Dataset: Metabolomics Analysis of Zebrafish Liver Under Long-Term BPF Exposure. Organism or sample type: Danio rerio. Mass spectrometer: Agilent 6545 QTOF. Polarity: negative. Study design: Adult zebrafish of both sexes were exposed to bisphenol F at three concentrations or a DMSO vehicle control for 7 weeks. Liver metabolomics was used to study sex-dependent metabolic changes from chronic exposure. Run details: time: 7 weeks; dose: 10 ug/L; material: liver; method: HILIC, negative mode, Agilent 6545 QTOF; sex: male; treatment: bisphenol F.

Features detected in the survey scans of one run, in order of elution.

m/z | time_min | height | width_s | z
957.0 | 0.26 | 2.7e2 | 6 | -
281.0 | 0.33 | 3.3e2 | 25 | -
85.0 | 0.35 | 2.9e2 | 16 | -
325.0 | 0.43 | 2.5e2 | 4 | -
491.0 | 0.51 | 3.1e2 | 12 | -
196.0 | 0.53 | 3.0e2 | 17 | -
157.1 | 0.65 | 4.8e2 | 7 | -
485.1 | 0.68 | 3.4e2 | 14 | -
97.0 | 0.74 | 4.6e2 | 37 | -
101.0 | 0.76 | 3.4e2 | 15 | -
136.0 | 0.78 | 4.6e2 | 20 | -
89.0 | 0.78 | 2.8e2 | 6 | -
272.9 | 0.79 | 4.5e2 | 13 | -
258.9 | 0.81 | 4.7e2 | 13 | -
343.1 | 0.81 | 3.3e2 | 10 | -
966.0 | 0.83 | 2.8e2 | 12 | -
101.1 | 0.84 | 4.6e2 | 33 | -
129.1 | 0.89 | 2.7e2 | 16 | -
381.2 | 0.91 | 3.2e2 | 6 | -
765.6 | 0.93 | 4.4e2 | 5 | -
416.3 | 0.93 | 4.3e2 | 5 | -
777.6 | 0.93 | 4.3e2 | 13 | -
315.1 | 0.93 | 4.3e2 | 5 | -
557.5 | 0.93 | 3.6e2 | 4 | -
481.3 | 0.93 | 3.2e2 | 5 | -
365.3 | 0.94 | 4.4e2 | 5 | -
450.2 | 0.94 | 4.2e2 | 5 | -
929.5 | 0.96 | 4.8e2 | 5 | -
325.2 | 0.96 | 4.7e2 | 5 | -
125.9 | 0.98 | 4.8e2 | 11 | -
343.2 | 0.98 | 4.1e2 | 5 | -
903.5 | 0.98 | 3.8e2 | 4 | -
899.6 | 0.98 | 3.6e2 | 4 | -
483.3 | 1.01 | 4.7e2 | 10 | -
251.2 | 1.01 | 4.2e2 | 5 | -
239.1 | 1.03 | 4.9e2 | 9 | -
944.6 | 1.06 | 4.4e2 | 7 | -
205.2 | 1.06 | 3.5e2 | 6 | -
770.5 | 1.06 | 3.0e2 | 5 | -
538.3 | 1.08 | 4.1e2 | 5 | -
908.6 | 1.08 | 3.4e2 | 5 | -
778.5 | 1.08 | 3.1e2 | 5 | -
155.1 | 1.16 | 4.0e2 | 8 | -
101.0 | 1.18 | 3.2e2 | 4 | -
182.0 | 1.21 | 4.3e2 | 4 | -
333.1 | 1.21 | 4.1e2 | 5 | -
381.2 | 1.21 | 3.9e2 | 8 | -
329.2 | 1.21 | 3.5e2 | 5 | -
214.0 | 1.21 | 2.8e2 | 4 | -
188.1 | 1.24 | 4.5e2 | 6 | -
101.0 | 1.24 | 3.9e2 | 17 | -
966.0 | 1.24 | 2.5e2 | 8 | -
175.1 | 1.26 | 4.1e2 | 4 | -
238.1 | 1.28 | 4.8e2 | 9 | -
227.2 | 1.28 | 3.7e2 | 4 | -
187.1 | 1.29 | 2.9e2 | 5 | -
105.9 | 1.33 | 4.1e2 | 17 | -
147.0 | 1.33 | 3.4e2 | 7 | -
229.1 | 1.34 | 4.3e2 | 8 | -
140.1 | 1.34 | 3.9e2 | 12 | -
173.1 | 1.34 | 3.7e2 | 7 | -
343.1 | 1.36 | 3.5e2 | 5 | -
562.9 | 1.36 | 2.3e2 | 12 | -
157.1 | 1.37 | 3.5e2 | 10 | -
499.2 | 1.41 | 3.1e2 | 8 | -
210.9 | 1.41 | 2.9e2 | 7 | -
706.3 | 1.46 | 4.2e2 | 8 | -
485.1 | 1.46 | 3.0e2 | 8 | -
336.9 | 1.47 | 2.4e2 | 6 | -
92.0 | 1.56 | 4.4e2 | 8 | -
75.0 | 1.57 | 4.6e2 | 14 | -
93.0 | 1.57 | 2.8e2 | 7 | -
121.0 | 1.61 | 3.2e2 | 5 | -
284.3 | 1.62 | 3.0e2 | 7 | -
203.9 | 1.69 | 3.8e2 | 9 | -
205.9 | 1.69 | 3.6e2 | 10 | -
846.6 | 1.69 | 3.2e2 | 7 | -
851.6 | 1.69 | 2.8e2 | 6 | -
890.5 | 1.71 | 4.4e2 | 18 | -
852.6 | 1.71 | 3.6e2 | 10 | -
966.0 | 1.71 | 3.4e2 | 20 | -
139.0 | 1.71 | 2.5e2 | 8 | -
893.6 | 1.72 | 3.7e2 | 10 | -
764.5 | 1.74 | 4.1e2 | 9 | -
381.2 | 1.74 | 3.7e2 | 10 | -
842.5 | 1.74 | 3.7e2 | 7 | -
239.1 | 1.76 | 4.7e2 | 19 | -
198.0 | 1.76 | 3.6e2 | 7 | -
938.5 | 1.76 | 3.5e2 | 10 | -
265.1 | 1.76 | 3.2e2 | 10 | -
883.5 | 1.76 | 2.9e2 | 7 | -
99.0 | 1.77 | 2.4e2 | 7 | -
168.0 | 1.79 | 3.9e2 | 10 | -
69.0 | 1.79 | 3.4e2 | 7 | -
150.0 | 1.81 | 4.1e2 | 25 | -
256.2 | 1.86 | 4.5e2 | 14 | -
123.9 | 1.86 | 4.2e2 | 41 | -
171.1 | 1.87 | 4.4e2 | 19 | -
143.0 | 1.87 | 3.7e2 | 23 | -
280.1 | 1.91 | 4.4e2 | 4 | -
83.0 | 1.97 | 4.8e2 | 8 | -
180.0 | 1.97 | 4.0e2 | 8 | -
284.3 | 2.02 | 3.9e2 | 96 | -
89.0 | 2.04 | 2.4e2 | 10 | -
224.1 | 2.07 | 4.7e2 | 10 | -
161.0 | 2.07 | 3.3e2 | 7 | -
272.9 | 2.09 | 4.2e2 | 114 | -
137.0 | 2.12 | 4.3e2 | 8 | -
256.2 | 2.12 | 3.2e2 | 11 | -
539.3 | 2.14 | 3.2e2 | 9 | -
85.0 | 2.15 | 3.1e2 | 17 | -
238.1 | 2.17 | 3.5e2 | 6 | -
158.0 | 2.22 | 3.5e2 | 7 | -
100.0 | 2.22 | 3.3e2 | 5 | -
89.0 | 2.22 | 3.3e2 | 20 | -
73.0 | 2.25 | 4.8e2 | 8 | -
101.0 | 2.27 | 4.3e2 | 44 | -
208.0 | 2.27 | 4.3e2 | 7 | -
265.1 | 2.27 | 2.4e2 | 10 | -
106.0 | 2.29 | 3.3e2 | 8 | -
171.1 | 2.29 | 3.0e2 | 27 | -
232.9 | 2.30 | 3.2e2 | 8 | -
208.9 | 2.32 | 4.7e2 | 31 | -
537.2 | 2.35 | 4.5e2 | 12 | -
106.0 | 2.35 | 3.4e2 | 6 | -
258.9 | 2.37 | 4.6e2 | 120 | -
246.1 | 2.37 | 2.8e2 | 7 | -
154.9 | 2.39 | 4.0e2 | 20 | -
394.0 | 2.40 | 4.0e2 | 6 | -
966.0 | 2.44 | 2.7e2 | 8 | -
258.0 | 2.47 | 4.7e2 | 14 | -
236.0 | 2.55 | 3.9e2 | 11 | -
125.9 | 2.59 | 2.6e2 | 10 | -
150.0 | 2.62 | 3.6e2 | 70 | -
221.1 | 2.64 | 4.9e2 | 11 | -
217.1 | 2.65 | 3.2e2 | 9 | -
254.0 | 2.65 | 3.1e2 | 9 | -
256.2 | 2.67 | 4.2e2 | 41 | -
188.1 | 2.70 | 4.6e2 | 10 | -
99.0 | 2.70 | 2.7e2 | 7 | -
259.1 | 2.78 | 3.7e2 | 15 | -
966.0 | 2.80 | 2.8e2 | 13 | -
448.0 | 2.82 | 3.7e2 | 10 | -
312.1 | 2.88 | 4.3e2 | 10 | -
256.2 | 2.88 | 3.3e2 | 11 | -
81.0 | 2.93 | 2.8e2 | 9 | -
384.0 | 3.00 | 3.4e2 | 9 | -
198.0 | 3.02 | 3.3e2 | 6 | -
85.0 | 3.07 | 2.6e2 | 12 | -
101.0 | 3.08 | 4.3e2 | 17 | -
425.0 | 3.15 | 3.1e2 | 7 | -
389.1 | 3.20 | 4.0e2 | 16 | -
129.1 | 3.22 | 2.6e2 | 8 | -
93.0 | 3.23 | 4.0e2 | 120 | -
322.1 | 3.23 | 3.3e2 | 19 | -
251.1 | 3.23 | 2.4e2 | 8 | -
101.0 | 3.27 | 3.9e2 | 54 | -
400.1 | 3.27 | 3.8e2 | 20 | -
410.1 | 3.28 | 3.3e2 | 16 | -
351.0 | 3.28 | 2.8e2 | 15 | -
256.2 | 3.31 | 2.8e2 | 28 | -
297.2 | 3.33 | 3.6e2 | 49 | -
85.0 | 3.33 | 3.4e2 | 13 | -
169.1 | 3.36 | 4.9e2 | 9 | -
183.0 | 3.48 | 3.4e2 | 23 | -
101.1 | 3.50 | 3.8e2 | 44 | -
154.9 | 3.50 | 3.0e2 | 19 | -
85.0 | 3.51 | 3.8e2 | 20 | -
143.1 | 3.56 | 4.8e2 | 25 | -
154.1 | 3.56 | 3.6e2 | 11 | -
150.0 | 3.56 | 3.2e2 | 11 | -
105.9 | 3.60 | 2.7e2 | 7 | -
157.1 | 3.61 | 4.4e2 | 5 | -
71.0 | 3.81 | 4.6e2 | 19 | -
87.0 | 3.83 | 2.9e2 | 12 | -
184.1 | 3.86 | 4.0e2 | 15 | -
338.0 | 3.86 | 3.9e2 | 6 | -
189.0 | 3.86 | 2.4e2 | 10 | -
190.0 | 3.88 | 4.5e2 | 21 | -
383.0 | 3.88 | 3.9e2 | 6 | -
215.1 | 3.90 | 2.7e2 | 7 | -
338.1 | 3.91 | 2.8e2 | 5 | -
317.0 | 3.93 | 4.6e2 | 9 | -
87.0 | 3.96 | 3.7e2 | 11 | -
105.9 | 3.96 | 3.1e2 | 11 | -
143.1 | 3.99 | 3.8e2 | 6 | -
123.9 | 4.08 | 3.8e2 | 71 | -
587.3 | 4.11 | 3.7e2 | 5 | -
143.1 | 4.16 | 3.6e2 | 10 | -
125.9 | 4.16 | 3.0e2 | 10 | -
248.1 | 4.19 | 4.7e2 | 7 | -
670.3 | 4.19 | 3.5e2 | 4 | -
87.0 | 4.24 | 3.3e2 | 13 | -
101.1 | 4.28 | 2.6e2 | 9 | -
538.2 | 4.31 | 3.7e2 | 7 | -
560.9 | 4.36 | 3.7e2 | 166 | -
256.1 | 4.38 | 4.2e2 | 45 | -
131.1 | 4.38 | 3.7e2 | 6 | -
376.9 | 4.39 | 4.3e2 | 13 | -
238.1 | 4.44 | 4.1e2 | 5 | -
301.0 | 4.46 | 3.7e2 | 13 | -
141.0 | 4.46 | 3.1e2 | 26 | -
322.0 | 4.51 | 4.3e2 | 7 | -
182.1 | 4.51 | 3.2e2 | 10 | -
87.0 | 4.56 | 3.3e2 | 11 | -
99.0 | 4.57 | 3.3e2 | 5 | -
173.0 | 4.59 | 3.2e2 | 13 | -
87.0 | 4.61 | 3.6e2 | 21 | -
302.0 | 4.62 | 4.8e2 | 16 | -
300.0 | 4.64 | 4.3e2 | 25 | -
169.9 | 4.64 | 4.0e2 | 7 | -
137.0 | 4.64 | 3.5e2 | 5 | -
102.1 | 4.66 | 4.5e2 | 8 | -
158.0 | 4.66 | 3.1e2 | 4 | -
167.9 | 4.72 | 3.1e2 | 8 | -
75.0 | 4.74 | 2.9e2 | 19 | -
101.0 | 4.76 | 3.7e2 | 38 | -
560.9 | 4.76 | 2.5e2 | 7 | -
169.1 | 4.77 | 3.4e2 | 5 | -
336.9 | 4.77 | 3.4e2 | 5 | -
138.0 | 4.79 | 2.8e2 | 5 | -
232.9 | 4.81 | 4.4e2 | 16 | -
244.1 | 4.81 | 3.6e2 | 7 | -
115.1 | 4.82 | 4.7e2 | 13 | -
88.0 | 4.84 | 3.2e2 | 8 | -
140.1 | 4.86 | 4.8e2 | 30 | -
111.0 | 4.87 | 3.3e2 | 37 | -
288.9 | 4.89 | 3.3e2 | 10 | -
330.9 | 4.91 | 4.6e2 | 7 | -
256.1 | 4.91 | 4.5e2 | 11 | -
248.1 | 4.91 | 3.9e2 | 7 | -
165.0 | 4.91 | 3.5e2 | 12 | -
199.8 | 4.91 | 3.4e2 | 6 | -
136.9 | 4.92 | 4.3e2 | 4 | -
143.0 | 4.92 | 4.1e2 | 28 | -
312.9 | 4.92 | 3.8e2 | 9 | -
228.0 | 4.94 | 4.6e2 | 12 | -
189.0 | 4.94 | 3.0e2 | 8 | -
92.9 | 4.96 | 3.5e2 | 6 | -
81.0 | 5.06 | 3.9e2 | 24 | -
309.0 | 5.06 | 2.8e2 | 5 | -
71.0 | 5.11 | 3.3e2 | 20 | -
272.9 | 5.11 | 3.0e2 | 12 | -
187.1 | 5.14 | 3.6e2 | 5 | -
144.1 | 5.16 | 3.2e2 | 7 | -
189.0 | 5.16 | 2.9e2 | 12 | -
101.0 | 5.17 | 3.9e2 | 45 | -
229.1 | 5.17 | 2.8e2 | 15 | -
143.1 | 5.19 | 3.6e2 | 6 | -
169.1 | 5.19 | 3.6e2 | 11 | -
173.1 | 5.21 | 4.6e2 | 10 | -
215.1 | 5.21 | 4.1e2 | 35 | -
157.1 | 5.22 | 4.0e2 | 12 | -
85.0 | 5.22 | 3.1e2 | 27 | -
81.0 | 5.22 | 2.6e2 | 5 | -
175.0 | 5.25 | 3.5e2 | 19 | -
560.9 | 5.25 | 3.4e2 | 60 | -
212.1 | 5.27 | 4.9e2 | 5 | -
293.2 | 5.27 | 4.4e2 | 46 | -
273.1 | 5.29 | 3.7e2 | 4 | -
140.1 | 5.29 | 3.3e2 | 7 | -
239.0 | 5.35 | 4.7e2 | 6 | -
335.0 | 5.35 | 4.6e2 | 6 | -
157.1 | 5.35 | 3.9e2 | 21 | -
236.1 | 5.35 | 2.9e2 | 4 | -
87.0 | 5.37 | 4.3e2 | 56 | -
169.1 | 5.37 | 3.0e2 | 5 | -
191.1 | 5.39 | 4.2e2 | 6 | -
105.9 | 5.44 | 3.4e2 | 21 | -
278.1 | 5.45 | 3.3e2 | 5 | -
348.1 | 5.45 | 3.0e2 | 4 | -
127.0 | 5.49 | 4.7e2 | 10 | -
140.1 | 5.49 | 3.6e2 | 27 | -
81.0 | 5.49 | 3.3e2 | 11 | -
377.0 | 5.52 | 4.6e2 | 5 | -
393.1 | 5.52 | 3.7e2 | 7 | -
385.0 | 5.55 | 3.6e2 | 6 | -
185.0 | 5.57 | 3.9e2 | 9 | -
307.0 | 5.57 | 3.6e2 | 6 | -
214.1 | 5.59 | 4.9e2 | 10 | -
360.0 | 5.62 | 4.1e2 | 19 | -
390.1 | 5.65 | 2.8e2 | 4 | -
282.0 | 5.69 | 3.9e2 | 19 | -
88.0 | 5.69 | 3.4e2 | 4 | -
181.1 | 5.69 | 3.1e2 | 5 | -
425.1 | 5.70 | 4.7e2 | 6 | -
169.1 | 5.70 | 3.7e2 | 17 | -
157.1 | 5.70 | 3.1e2 | 5 | -
239.1 | 5.70 | 3.1e2 | 6 | -
141.0 | 5.70 | 3.0e2 | 9 | -
473.2 | 5.72 | 3.7e2 | 15 | -
541.1 | 5.74 | 2.9e2 | 5 | -
349.2 | 5.75 | 4.9e2 | 19 | -
248.1 | 5.75 | 4.3e2 | 8 | -
173.0 | 5.75 | 2.8e2 | 15 | -
353.1 | 5.77 | 4.1e2 | 17 | -
190.0 | 5.77 | 3.6e2 | 15 | -
101.1 | 5.79 | 3.3e2 | 12 | -
236.1 | 5.80 | 3.9e2 | 5 | -
187.1 | 5.80 | 2.9e2 | 8 | -
245.1 | 5.82 | 4.5e2 | 6 | -
111.0 | 5.82 | 3.2e2 | 17 | -
157.1 | 5.82 | 3.2e2 | 11 | -
293.2 | 5.84 | 4.3e2 | 16 | -
368.1 | 5.84 | 3.7e2 | 7 | -
237.1 | 5.85 | 3.4e2 | 18 | -
391.1 | 5.87 | 4.3e2 | 5 | -
189.0 | 5.87 | 3.9e2 | 21 | -
201.0 | 5.87 | 3.9e2 | 23 | -
211.0 | 5.87 | 3.0e2 | 6 | -
141.0 | 5.90 | 3.7e2 | 6 | -
157.1 | 5.92 | 3.3e2 | 15 | -
95.0 | 5.93 | 3.9e2 | 22 | -
362.1 | 5.98 | 4.7e2 | 4 | -
74.0 | 5.98 | 4.0e2 | 5 | -
358.0 | 6.05 | 4.3e2 | 6 | -
999.1 | 6.12 | 4.2e2 | 13 | -
256.1 | 6.17 | 3.9e2 | 5 | -
123.9 | 6.18 | 3.9e2 | 34 | -
239.1 | 6.20 | 3.4e2 | 6 | -
155.0 | 6.33 | 3.4e2 | 7 | -
234.0 | 6.33 | 3.2e2 | 5 | -
404.1 | 6.35 | 4.5e2 | 5 | -
165.0 | 6.35 | 3.9e2 | 17 | -
121.0 | 6.38 | 3.6e2 | 19 | -
157.1 | 6.42 | 3.5e2 | 10 | -
105.9 | 6.45 | 3.7e2 | 61 | -
88.0 | 6.45 | 3.5e2 | 4 | -
560.9 | 6.48 | 4.5e2 | 31 | -
159.0 | 6.48 | 3.3e2 | 11 | -
293.2 | 6.50 | 3.7e2 | 22 | -
111.0 | 6.50 | 3.3e2 | 6 | -
305.0 | 6.55 | 4.0e2 | 6 | -
263.1 | 6.58 | 3.4e2 | 7 | -
466.1 | 6.60 | 4.7e2 | 6 | -
377.1 | 6.60 | 4.4e2 | 4 | -
446.1 | 6.63 | 3.0e2 | 7 | -
648.2 | 6.73 | 4.6e2 | 10 | -
188.1 | 6.75 | 4.0e2 | 7 | -
272.1 | 6.75 | 3.5e2 | 6 | -
143.1 | 6.76 | 3.5e2 | 45 | -
231.1 | 6.78 | 3.2e2 | 4 | -
263.1 | 6.80 | 2.8e2 | 8 | -
766.1 | 6.85 | 4.5e2 | 6 | -
382.6 | 6.85 | 3.7e2 | 7 | -
446.1 | 6.85 | 3.2e2 | 7 | -
556.2 | 6.86 | 4.1e2 | 4 | -
234.1 | 6.88 | 3.5e2 | 8 | -
159.0 | 6.91 | 4.4e2 | 7 | -
87.0 | 6.98 | 3.3e2 | 17 | -
250.1 | 7.00 | 4.9e2 | 10 | -
114.0 | 7.03 | 3.0e2 | 8 | -
96.0 | 7.06 | 4.3e2 | 34 | -
122.0 | 7.10 | 4.3e2 | 7 | -
191.0 | 7.13 | 3.0e2 | 12 | -
234.1 | 7.14 | 3.4e2 | 7 | -
83.0 | 7.16 | 4.3e2 | 33 | -
143.1 | 7.18 | 3.0e2 | 22 | -
116.9 | 7.19 | 4.8e2 | 28 | -
536.1 | 7.21 | 3.9e2 | 5 | -
401.0 | 7.21 | 3.7e2 | 4 | -
129.0 | 7.23 | 2.9e2 | 5 | -
103.0 | 7.23 | 2.8e2 | 5 | -
827.2 | 7.24 | 3.9e2 | 4 | -
157.1 | 7.28 | 3.0e2 | 24 | -
169.0 | 7.29 | 3.7e2 | 6 | -
177.0 | 7.29 | 3.4e2 | 11 | -
240.0 | 7.33 | 3.4e2 | 4 | -
239.0 | 7.33 | 3.2e2 | 4 | -
549.2 | 7.43 | 4.3e2 | 17 | -
281.1 | 7.48 | 2.6e2 | 17 | -
327.0 | 7.54 | 3.5e2 | 5 | -
699.1 | 7.54 | 2.8e2 | 4 | -
196.9 | 7.58 | 4.6e2 | 19 | -
85.0 | 7.59 | 2.6e2 | 7 | -
254.9 | 7.63 | 2.8e2 | 7 | -
196.0 | 7.64 | 4.1e2 | 7 | -
166.1 | 7.66 | 3.3e2 | 44 | -
81.0 | 7.68 | 4.5e2 | 67 | -
174.9 | 7.69 | 4.0e2 | 19 | -
237.0 | 7.79 | 3.8e2 | 9 | -
123.9 | 7.79 | 2.6e2 | 10 | -
387.0 | 7.82 | 4.2e2 | 5 | -
445.1 | 7.82 | 4.1e2 | 5 | -
143.1 | 7.84 | 3.9e2 | 31 | -
107.9 | 7.86 | 2.8e2 | 10 | -
161.0 | 7.89 | 2.9e2 | 7 | -
171.0 | 7.97 | 4.1e2 | 8 | -
115.1 | 8.11 | 4.6e2 | 61 | -
87.0 | 8.11 | 3.0e2 | 12 | -
351.1 | 8.22 | 4.5e2 | 7 | -
129.0 | 8.24 | 4.7e2 | 7 | -
157.1 | 8.27 | 2.7e2 | 7 | -
335.0 | 8.34 | 4.9e2 | 4 | -
226.9 | 8.36 | 3.8e2 | 5 | -
205.0 | 8.39 | 4.0e2 | 8 | -
232.9 | 8.44 | 3.1e2 | 6 | -
293.2 | 8.45 | 4.2e2 | 20 | -
166.1 | 8.52 | 2.7e2 | 11 | -
157.1 | 8.52 | 2.3e2 | 7 | -
